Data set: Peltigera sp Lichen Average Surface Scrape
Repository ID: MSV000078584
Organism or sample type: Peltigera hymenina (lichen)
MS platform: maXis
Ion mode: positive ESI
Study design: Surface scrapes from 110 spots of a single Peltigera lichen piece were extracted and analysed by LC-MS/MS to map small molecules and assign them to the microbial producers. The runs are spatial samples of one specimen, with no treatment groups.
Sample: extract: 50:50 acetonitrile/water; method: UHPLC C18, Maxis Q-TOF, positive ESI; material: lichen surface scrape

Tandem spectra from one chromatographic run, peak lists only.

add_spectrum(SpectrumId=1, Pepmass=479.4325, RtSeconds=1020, mz=[124.055,125.112,140.075,188.033,200.944,209.134,218.105,225.149,226.153,237.958,276.162,304.940,310.060,321.323,322.337,329.249,355.326,398.311,399.679,401.372,423.371,424.385,425.378,443.334,451.371,458.686,459.412,461.424,461.472,462.429,463.441,477.259,477.302,477.404,479.439], intensity=[6,6,7,6,5,6,7,6,5,5,7,6,6,9,5,7,5,6,7,5,14,6,5,5,6,6,6,33,5,15,6,8,10,6,100])

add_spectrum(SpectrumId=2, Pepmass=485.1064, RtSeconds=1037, mz=[96.088,159.119,161.137,163.151,175.029,191.185,210.114,263.769,307.751,318.244,325.209,337.209,343.702,362.032,373.806,382.320,414.229,421.320,424.246,425.377,441.298,442.308,444.421,450.061,453.288,467.169,471.663,476.995,480.439,481.285,482.275,482.309,482.799,483.313,483.383,485.113], intensity=[3,3,3,3,3,4,3,3,4,4,3,3,3,3,3,3,3,3,3,5,3,3,3,3,4,3,3,3,4,6,4,8,5,12,5,100])

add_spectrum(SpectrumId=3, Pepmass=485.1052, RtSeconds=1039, mz=[117.071,143.082,162.113,191.174,217.216,227.100,230.254,244.036,282.165,293.701,297.905,311.264,333.863,357.357,391.304,399.166,405.658,407.962,408.236,409.036,421.909,424.361,431.414,441.380,442.288,444.997,447.296,447.355,471.897,482.274,482.308,482.352,482.803,483.137,483.170,483.308], intensity=[46,52,51,60,47,63,51,49,54,46,43,67,44,57,48,53,52,46,46,54,43,45,48,51,44,51,63,49,60,76,58,46,100,60,43,94])

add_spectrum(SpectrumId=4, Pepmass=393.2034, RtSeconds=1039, mz=[111.123,129.983,139.003,140.955,148.817,151.894,155.006,161.134,171.091,184.989,195.124,215.170,243.229,254.865,255.218,262.174,272.194,278.748,297.263,301.205,311.282,313.286,324.180,329.242,336.151,341.253,358.414,374.661,376.284,390.780,391.075,391.201,391.347], intensity=[57,63,57,62,100,80,57,80,58,75,62,57,74,57,62,75,60,78,62,69,71,69,58,77,72,58,72,60,63,74,65,62,57])

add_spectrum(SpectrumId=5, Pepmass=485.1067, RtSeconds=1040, mz=[73.106,124.081,129.983,135.070,159.114,177.033,191.179,199.125,205.175,236.221,320.784,331.731,344.171,348.977,352.963,371.316,385.420,400.224,411.455,413.197,428.343,441.299,444.832,447.354,454.115,463.948,466.980,467.393,482.146,482.297,482.437,482.814,483.200,483.277,483.367,485.113], intensity=[3,3,2,3,3,3,2,3,3,3,3,3,2,2,2,3,3,3,2,3,3,6,3,4,4,3,2,3,2,7,2,3,3,4,4,100])

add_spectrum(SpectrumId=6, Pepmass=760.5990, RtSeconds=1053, mz=[85.060,145.103,146.110,184.070,215.831,221.090,243.934,273.773,281.172,282.275,303.150,357.141,367.663,383.718,392.482,393.295,394.302,395.302,405.758,444.795,480.379,496.074,496.349,498.386,499.381,500.400,501.395,510.334,669.451,691.600,701.460,715.440,756.527,757.957,758.574,760.605], intensity=[6,7,6,17,6,6,6,6,8,5,6,6,5,6,6,100,24,5,6,6,6,6,6,16,8,10,5,6,6,6,6,6,6,5,8,25])

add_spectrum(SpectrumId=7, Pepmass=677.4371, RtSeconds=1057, mz=[136.062,184.077,199.134,200.944,205.010,217.092,219.218,226.945,236.989,245.144,257.809,268.261,307.297,309.279,312.258,330.977,350.257,362.915,393.301,395.305,443.963,449.035,471.330,535.477,536.438,537.391,538.509,569.295,575.332,589.183,642.928,657.581,672.507,674.351,675.665,677.442], intensity=[8,9,9,8,9,9,10,11,9,7,7,7,8,7,7,7,7,7,11,7,7,7,9,7,10,8,9,8,8,7,9,7,8,8,10,100])

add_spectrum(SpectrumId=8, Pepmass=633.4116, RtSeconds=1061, mz=[129.992,149.128,158.966,226.949,233.159,238.998,250.253,265.964,269.015,272.007,279.286,294.944,297.074,347.224,362.922,363.916,422.374,433.172,467.345,471.347,475.843,501.322,547.752,566.885,567.335,568.326,569.390,584.723,588.299,588.410,630.387,630.510,631.124,631.161,631.359,631.514], intensity=[57,48,47,49,65,71,53,57,78,62,73,53,56,48,78,49,56,52,47,53,53,58,56,53,49,48,74,47,53,62,47,58,69,100,49,48])

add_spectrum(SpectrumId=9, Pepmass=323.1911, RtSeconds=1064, mz=[94.894,135.871,184.886,251.953,285.272,286.288,304.329,321.124,321.210,321.330,323.194], intensity=[6,7,7,6,10,6,6,12,8,6,100])

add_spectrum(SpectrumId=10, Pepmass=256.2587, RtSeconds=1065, mz=[107.088,111.116,133.108,175.815,186.864,189.085,197.117,199.117,210.108,229.940,234.950,256.261], intensity=[6,5,4,5,5,5,6,6,5,5,5,100])

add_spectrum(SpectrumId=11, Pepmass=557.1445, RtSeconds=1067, mz=[94.971,159.109,177.110,226.950,230.931,251.180,280.305,297.139,301.139,301.212,313.113,333.939,337.133,371.094,373.102,381.970,391.354,401.834,420.797,438.274,457.293,459.829,467.772,470.121,474.377,483.148,508.317,518.826,523.292,540.510,541.497,553.563,554.247,555.067,555.347,555.400], intensity=[28,31,31,31,48,34,34,30,60,30,35,29,30,29,36,40,31,41,35,37,29,34,37,29,51,30,36,32,29,31,29,32,29,28,100,30])

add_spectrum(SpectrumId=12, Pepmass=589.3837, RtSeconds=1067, mz=[84.000,160.115,173.077,184.886,195.007,221.132,231.158,279.153,294.226,342.920,391.342,427.301,441.283,453.415,456.829,465.377,469.318,513.414,523.734,543.371,547.236,555.315,571.520,587.156,587.223,587.315,587.386,587.497,589.391], intensity=[10,10,15,9,7,7,9,6,6,9,7,7,7,7,8,9,6,7,7,5,7,10,8,7,6,9,11,9,100])

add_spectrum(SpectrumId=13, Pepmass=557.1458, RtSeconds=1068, mz=[110.034,136.903,217.101,226.045,226.950,247.214,271.059,302.352,315.226,331.184,333.288,341.003,342.268,357.061,361.169,392.217,414.298,432.348,437.074,441.852,444.932,455.316,464.278,473.306,493.297,517.870,519.315,530.487,550.131,554.333,554.485,554.826,555.053,555.254,555.342,557.150], intensity=[4,3,3,3,3,3,2,2,3,3,3,3,3,3,3,3,3,3,4,3,3,3,2,3,3,3,3,3,3,3,2,4,3,3,5,100])

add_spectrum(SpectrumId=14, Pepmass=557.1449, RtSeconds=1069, mz=[158.966,174.947,243.154,246.289,258.206,271.229,301.059,301.153,308.244,341.164,356.065,381.075,382.385,410.014,424.323,427.289,455.936,458.749,460.247,468.900,475.005,491.235,504.813,515.417,518.989,546.281,554.332,554.378,554.499,554.827,555.338,555.472,557.151], intensity=[1,2,2,1,1,1,1,1,1,1,1,1,1,1,2,1,1,1,1,2,1,2,1,1,1,1,2,2,1,1,7,3,100])

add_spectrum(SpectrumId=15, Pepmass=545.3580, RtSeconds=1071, mz=[135.000,202.898,263.720,284.274,291.182,306.886,317.130,323.188,329.310,371.166,386.812,435.241,447.375,449.368,474.207,479.256,491.389,500.355,505.314,507.361,512.336,524.330,534.873,537.367,542.112,543.102,543.187,543.351,543.390,543.455,543.523,545.362], intensity=[11,8,11,8,8,8,10,8,7,9,8,9,9,9,7,9,10,7,8,8,8,9,7,8,17,6,8,7,8,6,12,100])

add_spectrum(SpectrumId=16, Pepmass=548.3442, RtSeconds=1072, mz=[158.966,223.059,255.116,259.208,275.118,282.054,327.161,332.199,344.385,351.286,371.094,382.210,424.803,430.884,436.862,446.126,490.252,498.892,511.317,511.827,512.318,523.369,527.991,537.995,539.428,545.164,545.286,545.364,545.857,546.372,546.668,548.351], intensity=[6,7,7,7,6,6,6,8,6,8,10,8,6,8,7,8,6,6,13,6,6,7,6,7,7,6,6,84,6,41,6,100])

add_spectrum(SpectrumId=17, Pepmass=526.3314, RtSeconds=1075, mz=[147.112,158.968,167.087,177.105,201.150,210.114,232.082,261.128,319.254,359.247,373.929,374.299,374.769,388.854,412.687,415.003,453.170,456.320,462.398,463.422,467.152,489.248,489.781,495.378,501.323,509.103,515.359,515.860,523.346,523.374,523.585,523.840,523.999,524.359,524.400,526.338], intensity=[3,3,3,4,4,3,3,3,3,3,3,3,3,3,3,3,4,3,3,3,3,3,3,3,3,3,4,3,4,5,4,3,3,4,4,100])

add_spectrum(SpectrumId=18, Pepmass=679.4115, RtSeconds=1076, mz=[109.101,120.966,125.003,136.062,137.069,184.094,218.114,222.899,225.047,237.121,239.056,268.258,297.177,332.138,336.928,352.156,362.934,371.098,402.853,404.000,455.359,489.394,493.099,514.271,536.160,536.469,613.361,627.759,665.974,674.631,676.517,676.670,677.379,677.430,677.463,679.421], intensity=[6,8,7,7,7,8,9,7,8,7,9,7,7,8,9,7,7,6,7,7,7,7,6,7,7,12,7,7,7,7,10,7,7,20,15,100])

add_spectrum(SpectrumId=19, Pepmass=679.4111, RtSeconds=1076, mz=[109.099,122.103,186.021,199.061,200.955,216.925,232.977,243.085,267.971,270.875,329.072,337.279,341.021,351.215,363.810,369.944,401.230,405.140,418.758,427.190,506.756,524.832,535.475,536.475,567.416,601.494,621.506,643.404,653.866,667.819,675.629,676.503,676.591,677.445,677.527,679.418], intensity=[3,3,3,3,3,3,3,3,3,3,3,4,3,3,3,3,3,3,3,3,3,3,9,5,3,3,3,3,3,3,3,3,3,9,4,100])

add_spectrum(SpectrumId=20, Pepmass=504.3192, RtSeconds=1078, mz=[177.112,189.151,210.111,251.056,276.162,319.228,320.862,366.316,373.159,379.251,387.360,432.919,433.814,437.195,439.136,440.155,441.416,442.236,442.852,445.352,448.352,463.275,463.307,467.263,467.304,467.543,469.400,474.389,480.931,481.259,481.700,486.364,501.337,501.852,502.338,504.323], intensity=[6,5,8,6,7,6,4,5,5,5,5,7,7,5,4,6,4,6,8,4,7,4,6,7,13,5,6,4,5,6,5,4,39,6,40,100])

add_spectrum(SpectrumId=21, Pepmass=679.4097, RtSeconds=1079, mz=[146.109,154.120,158.968,173.093,193.165,200.943,218.125,219.105,219.203,223.089,225.217,226.943,240.152,264.282,265.971,295.100,320.299,343.071,352.192,372.164,402.220,430.904,459.303,471.342,480.997,535.458,535.484,536.500,536.933,538.507,557.343,676.458,676.516,676.633,677.435,679.419], intensity=[5,7,6,6,5,5,6,6,6,7,7,5,6,5,6,5,5,6,6,6,5,5,6,6,5,8,6,5,5,6,6,5,9,5,19,100])

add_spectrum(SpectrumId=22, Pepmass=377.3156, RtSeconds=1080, mz=[119.080,120.024,121.100,123.116,128.957,142.083,143.082,149.132,150.136,150.924,155.062,157.103,159.115,171.115,182.103,189.014,197.136,211.145,213.058,213.151,213.183,223.134,225.154,226.949,240.115,253.183,254.198,264.930,270.826,270.993,307.897,332.412,335.147,374.301,375.138,377.317], intensity=[7,8,8,7,8,7,9,7,8,7,7,15,33,18,8,8,13,8,8,7,8,9,7,8,9,11,15,9,7,8,10,8,7,13,10,100])

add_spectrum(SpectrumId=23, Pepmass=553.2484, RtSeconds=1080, mz=[65.000,72.938,135.000,142.944,158.965,209.016,222.082,252.316,298.340,299.056,322.090,329.230,341.024,350.212,355.055,356.061,372.133,374.906,433.366,447.101,450.296,455.313,489.251,489.291,491.393,499.025,507.320,527.831,530.340,532.317,542.338,550.364,550.634,550.793,551.504,551.642], intensity=[55,48,62,64,59,64,66,52,59,67,49,62,53,51,51,59,53,59,51,56,51,100,49,48,56,48,60,52,52,58,66,59,99,66,59,60])

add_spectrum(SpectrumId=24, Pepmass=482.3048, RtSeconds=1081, mz=[135.097,149.096,161.136,169.074,174.008,205.049,217.105,225.130,254.232,283.275,296.264,300.189,321.321,322.983,328.797,355.224,356.227,373.214,422.366,423.363,426.724,437.331,438.085,461.430,462.428,468.339,469.037,469.326,471.833,478.668,478.812,479.435,480.268,480.436,480.656,482.305], intensity=[7,10,7,6,6,6,8,9,6,6,6,6,20,7,9,42,9,11,7,9,9,8,7,11,17,7,7,7,7,7,8,42,8,30,7,100])

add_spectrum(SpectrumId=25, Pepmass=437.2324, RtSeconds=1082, mz=[113.046,144.091,150.023,155.142,161.095,185.885,204.184,205.115,217.104,235.126,267.111,284.277,300.965,315.303,316.311,319.295,333.323,340.343,357.355,358.126,358.362,371.131,375.288,375.365,393.340,396.405,401.259,405.091,410.227,423.356,431.904,434.273,434.336,435.306,435.377,437.234], intensity=[9,10,8,10,7,8,8,7,7,9,10,7,7,9,8,7,8,13,15,10,8,8,11,7,9,7,7,10,7,10,10,9,7,7,7,100])

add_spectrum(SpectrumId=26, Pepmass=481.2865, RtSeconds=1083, mz=[90.974,139.033,142.048,190.028,225.142,227.103,261.910,277.142,296.182,298.169,302.141,305.034,321.262,321.322,349.185,355.222,356.229,374.884,415.189,421.355,422.370,423.359,437.808,445.253,461.425,462.424,463.424,464.430,479.348,479.439,479.527,481.290], intensity=[4,5,4,4,12,4,5,4,4,6,5,4,5,5,4,22,7,5,4,5,7,6,6,5,22,6,4,6,4,31,4,100])

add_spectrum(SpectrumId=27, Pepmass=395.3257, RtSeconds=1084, mz=[73.986,109.104,119.085,121.098,125.130,145.099,157.100,159.115,169.103,185.097,185.137,185.799,197.979,202.131,203.137,211.143,220.177,225.176,226.965,227.953,239.181,251.177,252.185,269.194,280.906,293.229,293.354,325.262,329.225,336.297,354.973,377.320,379.309,393.211,393.303,395.331], intensity=[7,7,6,12,10,7,6,7,7,6,6,6,6,6,6,6,7,8,6,7,6,14,10,8,8,6,6,6,7,6,6,14,11,100,10,40])

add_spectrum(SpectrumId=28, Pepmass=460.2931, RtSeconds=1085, mz=[149.137,161.131,179.065,191.102,215.074,219.208,225.178,226.950,227.143,260.251,297.225,307.692,312.248,315.233,315.849,316.242,333.245,351.197,355.083,359.221,393.197,397.299,421.443,424.345,440.310,443.316,449.306,456.302,457.311,458.311,458.422,460.298], intensity=[4,6,8,4,4,5,6,4,4,5,4,5,5,17,5,4,7,7,5,6,7,5,5,5,5,7,6,4,26,9,3,100])

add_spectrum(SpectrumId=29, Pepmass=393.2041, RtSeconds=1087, mz=[164.149,173.133,175.108,182.187,196.221,205.161,205.772,222.840,234.136,237.164,251.129,251.178,255.870,257.215,271.213,275.171,281.179,285.979,306.666,307.228,311.246,317.283,338.314,349.180,350.962,351.331,353.277,355.195,371.197,373.217,375.347,376.304,377.308,391.282,391.351,393.209], intensity=[6,6,7,6,6,6,7,6,6,6,6,7,8,6,6,7,5,5,5,5,6,5,5,8,7,5,5,5,5,8,5,6,5,6,6,100])

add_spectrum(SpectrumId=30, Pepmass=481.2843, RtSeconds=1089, mz=[138.058,152.069,177.049,182.950,199.139,212.777,217.107,221.150,225.143,228.007,240.230,253.155,257.241,259.138,298.159,321.323,323.328,355.222,356.235,373.360,382.207,388.215,400.288,421.355,423.349,438.499,441.296,446.774,461.433,462.426,462.514,463.430,464.429,478.955,479.343,479.439], intensity=[11,9,13,12,10,12,9,11,27,15,10,15,13,9,11,29,9,43,11,11,9,13,9,16,11,10,14,15,49,22,10,9,12,13,12,100])

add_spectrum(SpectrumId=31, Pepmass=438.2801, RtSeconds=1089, mz=[85.913,113.129,143.123,151.147,158.968,166.093,171.036,188.109,209.158,210.120,216.044,232.067,301.284,329.184,339.226,339.307,349.233,357.341,357.374,358.350,369.199,370.998,390.922,418.294,421.353,427.298,435.357,436.337,436.445,438.286], intensity=[5,5,5,6,6,7,5,6,4,6,4,5,5,6,4,6,6,7,5,14,5,5,5,6,6,5,5,100,6,60])

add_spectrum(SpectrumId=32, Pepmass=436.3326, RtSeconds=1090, mz=[121.104,140.070,149.023,201.170,203.179,232.125,242.122,259.186,271.158,280.179,329.184,339.342,357.347,359.341,359.371,364.122,364.301,371.157,372.171,389.817,395.401,397.121,399.337,410.342,418.901,420.332,421.362,422.907,430.455,434.235,434.283,436.339], intensity=[3,3,5,3,3,5,3,3,4,3,4,7,6,3,3,3,3,5,3,3,3,3,3,3,3,3,4,3,3,3,3,100])

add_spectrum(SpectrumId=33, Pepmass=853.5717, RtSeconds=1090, mz=[62.920,158.966,226.951,227.190,228.142,261.131,283.987,294.920,306.942,325.200,355.237,362.921,390.182,391.150,405.323,428.292,436.346,437.342,437.400,451.363,472.325,481.285,488.241,499.191,517.803,541.302,592.833,645.537,650.365,696.550,734.971,783.401,849.482,850.608,851.541,853.583], intensity=[6,6,11,8,7,6,7,7,6,11,7,12,7,6,7,8,13,18,6,7,6,7,6,6,7,6,6,8,6,8,6,7,7,7,6,100])

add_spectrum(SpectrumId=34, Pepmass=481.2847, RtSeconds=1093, mz=[95.092,98.930,101.056,125.103,142.963,150.031,151.145,164.951,165.133,203.034,214.899,217.106,259.160,270.967,321.327,322.338,350.183,400.722,405.348,411.370,415.364,421.014,421.363,441.242,441.291,459.838,461.431,462.283,462.430,463.427,467.324,477.764,479.270,479.347,479.436,481.287], intensity=[9,7,7,9,7,7,10,10,8,9,8,13,9,8,11,7,8,9,7,9,7,7,20,7,8,7,29,7,18,10,8,8,7,18,73,100])

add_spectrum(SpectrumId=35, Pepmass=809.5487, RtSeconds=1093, mz=[146.980,173.070,184.078,247.246,253.193,282.285,310.141,325.210,326.210,327.237,337.159,338.172,358.116,363.040,376.319,379.275,387.245,401.272,405.337,414.169,425.395,433.268,455.304,481.304,483.096,488.821,563.266,607.205,664.768,691.485,695.516,703.522,775.465,796.563,806.467,807.579], intensity=[45,43,41,56,53,44,44,100,47,42,40,52,45,40,89,62,43,47,42,43,49,42,43,57,45,44,42,45,44,47,48,48,48,44,48,48])

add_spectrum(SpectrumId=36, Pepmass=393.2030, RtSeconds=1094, mz=[74.951,103.976,144.074,158.101,167.000,167.041,195.104,236.148,241.033,250.177,267.184,268.177,270.080,298.981,313.832,325.212,326.213,361.382,375.297,384.854,390.257,391.275], intensity=[15,19,21,19,17,17,18,21,21,17,16,20,15,17,21,100,35,20,19,20,15,41])

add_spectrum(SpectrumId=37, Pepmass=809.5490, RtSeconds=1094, mz=[84.880,133.099,163.070,173.075,211.094,265.968,283.112,311.200,325.120,326.212,332.907,362.927,373.179,376.322,377.320,379.169,401.201,414.768,455.325,479.354,480.357,481.444,517.083,556.381,608.952,610.392,637.496,646.326,650.015,658.537,677.504,746.597,779.450,806.690,807.554,809.557], intensity=[6,5,7,5,7,5,7,5,7,10,5,6,6,6,5,6,5,6,5,6,5,6,7,6,7,7,9,6,6,5,7,6,5,5,11,100])

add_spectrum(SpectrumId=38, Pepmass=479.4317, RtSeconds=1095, mz=[101.040,106.884,125.104,225.136,243.278,257.190,270.954,271.308,301.889,308.317,315.290,316.160,321.323,349.178,355.218,355.330,382.125,383.336,405.878,419.312,419.353,434.449,435.350,441.299,446.214,449.331,452.365,461.427,462.430,467.707,471.780,476.320,476.421,477.347,477.427,479.437], intensity=[7,7,15,7,7,7,7,7,7,7,7,7,28,7,12,7,7,7,8,6,7,7,11,17,10,7,7,27,23,7,8,8,7,7,17,100])

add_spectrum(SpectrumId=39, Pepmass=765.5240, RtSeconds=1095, mz=[120.960,158.963,171.156,203.136,217.101,226.938,235.133,309.199,309.983,362.910,404.924,429.266,433.425,456.357,461.179,465.231,467.307,480.369,499.346,499.375,515.337,564.320,575.471,596.992,623.502,627.789,634.890,702.836,707.593,762.539,762.627,762.687,763.035,763.516,763.582,765.532], intensity=[5,5,5,5,6,6,6,5,5,6,6,5,5,5,5,5,5,5,5,9,5,5,5,5,6,6,6,6,5,5,8,5,6,11,13,100])

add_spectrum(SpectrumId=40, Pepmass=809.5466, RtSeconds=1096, mz=[96.075,128.946,135.007,147.057,147.086,174.135,197.970,200.950,247.249,261.131,265.959,273.164,316.156,321.127,325.224,326.219,345.047,367.357,373.948,399.241,400.802,423.148,426.056,447.278,480.348,497.520,503.303,602.530,605.553,632.655,641.522,647.029,650.349,776.435,793.218,806.576], intensity=[54,56,71,57,66,46,58,53,47,48,100,56,48,48,56,56,53,61,49,56,56,53,48,51,54,65,48,56,59,48,56,58,51,47,65,47])
